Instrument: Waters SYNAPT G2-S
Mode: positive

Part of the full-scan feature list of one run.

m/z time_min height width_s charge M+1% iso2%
192.142 6.60 1.6e2 12 - - -
170.090 6.60 1.4e2 6 - - -
217.125 6.60 1.3e2 11 - - -
247.889 6.60 1.0e2 4 - - -
209.978 6.62 1.7e2 2 - - -
173.043 6.62 1.3e2 10 - - -
168.948 6.62 1.2e2 8 - - -
172.106 6.62 7.8e1 9 - - -
201.883 6.63 2.7e2 12 - - -
136.923 6.63 1.1e2 8 - - -
145.028 6.64 1.4e2 20 - - -
114.999 6.64 1.1e2 7 - - -
127.949 6.64 9.7e1 8 - - -
275.145 6.66 2.4e2 8 - - -
312.325 6.66 1.6e2 10 - - -
130.002 6.66 1.0e2 13 - - -
214.915 6.67 3.7e2 13 - - -
229.103 6.67 1.6e2 15 - - -
429.246 6.67 1.4e2 6 - - -
302.081 6.67 1.3e2 5 - - -
187.122 6.67 1.1e2 15 - - -
383.264 6.67 7.6e1 8 - - -
214.137 6.68 2.0e2 18 - - -
136.915 6.68 1.1e2 8 - - -
109.962 6.68 9.9e1 13 - - -
97.954 6.68 7.2e1 7 - - -
229.140 6.70 1.6e2 28 - - -
137.957 6.74 2.1e2 7 - - -
197.125 6.74 2.1e2 13 - - -
163.033 6.74 1.7e2 10 - - -
156.036 6.76 3.1e2 7 - - -
103.949 6.78 1.8e2 10 - - -
110.002 6.78 1.0e2 9 - - -
222.956 6.78 9.9e1 6 - - -
173.073 6.79 3.4e2 5 - - -
158.091 6.79 3.0e2 28 - - -
268.909 6.79 2.7e2 13 - - -
230.886 6.79 2.7e2 13 - - -
413.271 6.79 2.4e2 13 - - -
219.055 6.79 2.0e2 7 - - -
